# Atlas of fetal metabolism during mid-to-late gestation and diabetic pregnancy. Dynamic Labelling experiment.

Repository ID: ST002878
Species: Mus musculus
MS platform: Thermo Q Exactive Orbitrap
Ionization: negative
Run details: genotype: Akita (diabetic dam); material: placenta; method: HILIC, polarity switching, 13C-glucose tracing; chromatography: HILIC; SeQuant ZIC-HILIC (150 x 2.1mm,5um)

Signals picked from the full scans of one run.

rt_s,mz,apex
444,343.0895,9.8e4
444,156.0286,8.7e4
444,225.0978,7.0e4
444,196.9244,6.0e4
444,275.9798,5.5e4
444,72.0076,5.0e4
444,196.0212,4.7e4
444,301.9644,2.9e4
444,162.9459,2.9e4
444,254.0013,2.7e4
444,281.2473,2.0e4
447,236.0292,1.7e5
447,134.9239,9.4e4
447,140.0103,6.9e4
447,410.0969,5.6e4
447,307.9695,4.1e4
447,374.7716,3.3e4
447,291.9957,2.7e4
447,215.0449,2.6e4
447,278.8506,2.2e4
447,144.0268,1.7e4
447,166.0259,1.7e4
451,310.9926,1.9e5
451,295.0186,9.2e4
451,342.8238,8.6e4
451,358.7977,8.2e4
451,95.9603,7.6e4
451,316.0329,6.8e4
451,382.0986,5.8e4
451,144.9738,5.8e4
451,398.7899,4.4e4
451,414.7638,3.6e4
451,285.8527,3.2e4
451,480.7352,3.0e4
451,284.2664,2.9e4
451,152.9345,2.2e4
451,360.7957,2.1e4
451,84.0439,2.0e4
451,154.0259,1.9e4
451,327.9357,1.9e4
451,190.0340,1.8e4
451,320.8420,1.3e4
454,115.0489,1.2e5
454,190.0164,1.1e5
454,152.0102,9.4e4
454,260.0060,5.7e4
454,142.9970,3.9e4
454,118.9500,3.9e4
454,227.9723,3.8e4
454,192.9887,3.6e4
454,250.0920,3.5e4
454,252.0376,2.8e4
454,180.9506,2.7e4
454,136.9606,2.2e4
454,98.9723,1.9e4
457,135.0387,1.3e5
457,291.9231,7.8e4
457,275.9492,5.7e4
457,306.0482,5.0e4
457,194.0032,4.8e4
457,337.0769,3.4e4
457,413.8608,2.6e4
457,245.9902,1.5e4
460,316.1135,5.5e4
460,480.1810,5.4e4
460,308.0974,3.7e4
460,236.0636,2.5e4
460,372.0794,2.4e4
460,356.1060,2.4e4
460,162.0756,2.0e4
460,244.0320,1.8e4
460,274.0324,1.7e4
460,325.8450,1.2e4
460,281.2666,1.1e4
464,260.8786,1.2e5
464,174.0149,8.2e4
464,212.0429,6.2e4
464,382.8161,4.0e4
464,258.0582,2.5e4
464,448.7878,2.4e4
464,464.7610,2.3e4
464,157.0602,2.0e4
464,269.8790,1.9e4
464,166.0602,1.8e4
464,262.8768,1.8e4
464,344.8218,1.6e4
464,132.8662,1.4e4
467,244.9045,1.1e5
467,196.0687,9.4e4
467,326.8502,9.0e4
467,253.0487,8.7e4
467,580.0434,6.9e4
467,596.0173,5.3e4
467,498.0411,5.2e4
467,366.8421,4.2e4
467,178.9325,3.9e4
467,432.8137,2.6e4
467,206.9100,2.0e4
467,468.0302,1.9e4
467,253.9050,1.5e4
467,185.1167,1.2e4
470,150.0326,1.2e5
470,416.0246,1.1e5
470,525.0533,1.1e5
470,268.0850,8.9e4
470,103.0385,8.5e4
470,171.0395,6.5e4
470,310.8763,5.3e4
470,571.0795,3.7e4
470,192.9894,3.7e4
470,173.0916,3.5e4
470,530.1031,2.9e4
470,461.9468,2.4e4
470,329.0288,2.1e4
470,150.9785,1.7e4
470,167.0522,1.6e4
470,118.0075,1.1e4
474,216.1340,1.8e5
474,360.9829,1.7e5
474,73.0280,1.3e5
474,280.0216,1.1e5
474,366.9908,9.0e4
474,337.0541,8.5e4
474,382.9649,8.4e4
474,188.9378,5.9e4
474,294.0483,4.6e4
474,648.1963,3.5e4
474,123.9004,3.5e4
474,173.9559,3.4e4
474,404.9463,3.3e4
474,348.1395,2.6e4
474,206.9487,2.5e4
474,302.0033,2.5e4
474,174.9532,2.4e4
474,350.8684,2.4e4
474,302.0844,2.3e4
474,80.7570,2.2e4
474,445.9727,2.1e4
474,156.9426,1.6e4
474,134.9714,1.6e4
474,221.1534,1.5e4
474,198.9528,1.4e4
477,232.0091,8.6e4
477,426.1599,7.4e4
477,228.9306,6.7e4
477,192.0165,5.8e4
477,232.9233,4.6e4
477,313.0430,4.2e4
477,120.9792,4.1e4
477,455.1521,3.3e4
477,246.1446,3.1e4
477,383.1173,2.0e4
477,208.9332,1.9e4
477,425.1281,1.8e4
477,226.9950,1.8e4
477,187.0600,1.7e4
477,199.0599,1.3e4
477,294.1779,1.2e4
481,650.0351,1.6e5
481,282.0373,1.5e5
481,221.0653,1.3e5
481,258.0373,1.2e5
481,377.0838,1.1e5
481,341.1072,1.1e5
481,666.0093,1.1e5
481,611.0876,6.4e4
481,162.9588,5.6e4
481,404.1026,4.8e4
481,606.0311,2.8e4
481,281.0868,2.2e4
484,145.0126,1.3e5
484,427.0402,9.8e4
484,401.0037,8.3e4
484,635.1190,8.3e4
484,243.0473,8.1e4
484,396.1127,8.0e4
484,251.0024,6.3e4
484,305.5423,6.2e4
484,323.0433,4.7e4
484,194.9044,4.6e4
484,122.0232,4.0e4
484,588.0724,3.6e4
484,337.0764,3.3e4
484,343.1231,2.8e4
484,151.5190,2.4e4
484,188.0338,2.1e4
484,189.0757,1.8e4
484,155.1061,1.4e4
484,170.0807,1.4e4
484,236.1040,1.3e4
488,260.0876,1.6e5
488,769.0723,1.3e5
488,168.9892,1.2e5
488,791.0542,8.2e4
488,267.9570,7.9e4
488,239.0330,7.2e4
488,279.9148,6.9e4
488,210.9852,6.7e4
488,283.9309,6.6e4
488,217.9588,5.9e4
488,201.0502,5.7e4
488,80.0102,3.6e4
488,386.9674,3.3e4
488,171.9991,2.8e4
488,315.0400,2.7e4
488,331.0703,2.4e4
488,323.1081,1.9e4
488,177.0390,1.8e4
488,94.9822,1.7e4
491,263.9409,1.4e5
491,466.0115,1.4e5
491,198.0522,1.3e5
491,444.0299,1.2e5
491,201.9848,1.2e5
491,318.9853,1.2e5
491,589.0207,1.2e5
491,177.9661,1.0e5
491,346.9751,9.7e4
491,202.0706,8.9e4
491,448.1111,8.4e4
491,340.9960,6.4e4
491,246.0719,5.9e4
491,306.9878,5.9e4
491,140.0700,5.5e4
491,481.9855,5.3e4
491,270.9670,4.8e4
491,463.9757,4.6e4
491,392.0113,3.5e4
491,329.0538,2.9e4
491,228.0265,2.7e4
491,241.2160,1.6e4
495,180.0028,1.6e5
495,351.0979,1.3e5
495,290.9664,9.9e4
495,241.9588,9.7e4
495,141.0074,6.6e4
495,467.0886,5.4e4
495,281.9515,4.8e4
495,163.0232,3.9e4
495,148.0420,3.2e4
495,495.0989,3.0e4
495,228.0613,3.0e4
495,384.9647,2.2e4
495,370.0290,2.1e4
495,215.0547,1.6e4
498,400.9878,1.7e5
498,105.0177,1.6e5
498,439.0836,1.5e5
498,140.0043,1.4e5
498,422.9698,1.3e5
498,297.9541,1.0e5
498,275.9433,9.1e4
498,545.9781,6.9e4
498,140.0174,6.2e4
498,231.0260,5.8e4
498,520.9460,5.6e4
498,221.0588,5.4e4
498,399.0440,3.3e4
498,361.9173,3.1e4
498,663.0453,2.9e4
498,323.0601,2.7e4
498,368.0495,2.7e4
498,316.0422,2.4e4
498,140.0190,2.4e4
498,140.0010,2.3e4
498,114.9566,1.8e4
498,156.0109,1.7e4
498,269.2473,1.5e4
498,117.0541,1.4e4
498,146.9859,1.3e4
501,326.9872,1.9e5
501,302.0632,1.5e5
501,379.9276,1.3e5
501,266.0870,1.1e5
501,622.0661,1.0e5
501,232.0205,1.0e5
501,138.9785,9.9e4
501,335.9641,6.6e4
501,308.0832,3.8e4
501,303.9333,3.6e4
501,395.9014,3.6e4
501,238.8930,3.6e4
501,314.8790,3.6e4
501,371.1110,3.1e4
501,208.0271,2.8e4
501,310.5295,2.6e4
501,280.0121,2.4e4
501,81.0442,1.1e4
504,420.0195,1.5e5
504,445.0156,9.2e4
504,477.9038,7.1e4
504,455.9223,5.2e4
504,499.8862,4.7e4
504,442.0015,4.4e4
504,260.1237,4.2e4
504,369.0200,4.0e4
504,348.9691,3.1e4
504,273.1558,2.9e4
504,401.9094,2.9e4
504,185.0747,2.2e4
507,238.9756,1.9e5
507,71.0123,1.8e5
507,189.0502,1.7e5
507,96.9713,8.8e4
507,72.9916,6.6e4
507,252.9719,6.2e4
507,134.9239,5.8e4
507,274.0240,5.8e4
507,344.0248,5.4e4
507,96.9708,5.2e4
507,296.1212,5.2e4
507,575.8804,5.1e4
507,96.9640,4.6e4
507,316.9527,4.3e4
507,673.8570,3.6e4
507,597.8629,3.3e4
507,196.9492,3.0e4
507,451.1241,2.8e4
507,553.8987,2.5e4
507,72.0157,2.4e4
507,107.0429,1.5e4
511,279.5652,1.9e5
511,236.9012,1.9e5
511,356.9976,1.8e5
511,434.8620,1.8e5
511,158.9236,1.7e5
511,308.0561,1.7e5
511,136.9605,1.6e5
511,412.8803,1.4e5
511,334.8780,1.3e5
511,220.8823,1.2e5
511,196.8933,9.5e4
511,318.8752,8.8e4
511,532.8385,8.2e4
511,313.1699,7.6e4
511,554.8203,7.6e4
511,285.0481,6.9e4
511,178.8827,5.8e4
511,746.2808,5.7e4
511,372.1157,5.7e4
511,352.8595,5.5e4
511,330.8776,5.5e4
511,232.1289,5.4e4
511,232.9009,5.3e4
511,405.1259,5.2e4
511,576.8022,5.1e4
511,356.8597,5.0e4
511,450.8360,4.4e4
511,180.8983,4.4e4
511,436.8258,4.0e4
511,254.9355,3.5e4
511,476.9556,3.4e4
511,255.0740,3.3e4
511,454.8362,3.3e4
511,276.8939,2.8e4
511,570.7943,2.7e4
511,592.7760,2.5e4
511,156.9471,2.1e4
511,145.1218,1.5e4
511,95.0235,1.5e4
514,220.8983,1.0e5
514,456.8442,9.1e4
514,242.0327,4.8e4
514,422.0232,4.8e4
514,336.0601,4.7e4
514,261.0368,4.4e4
514,202.1182,4.2e4
514,340.8569,3.6e4
514,472.8178,3.5e4
514,135.0326,3.4e4
514,396.8519,3.2e4
514,387.1160,3.0e4
514,478.8260,3.0e4
514,565.0084,2.8e4
514,476.8180,2.3e4
514,326.9721,2.3e4
514,619.8439,1.8e4
514,205.1583,1.4e4
518,349.0201,1.8e5
518,238.9091,7.6e4
518,118.0120,7.3e4
518,378.9794,7.1e4
518,610.1628,5.3e4
518,154.9946,5.3e4
518,348.0243,4.5e4
518,582.1194,3.7e4
518,236.8725,3.6e4
518,133.0210,3.2e4
518,398.1285,2.9e4
518,276.8650,2.9e4
518,782.1401,2.7e4
518,380.8493,2.3e4
518,167.9428,1.9e4
518,174.9165,1.6e4
521,260.8911,1.0e5
521,306.0824,8.0e4
521,300.8835,3.1e4
521,286.0119,2.7e4
521,153.9965,1.7e4
521,338.8681,1.2e4
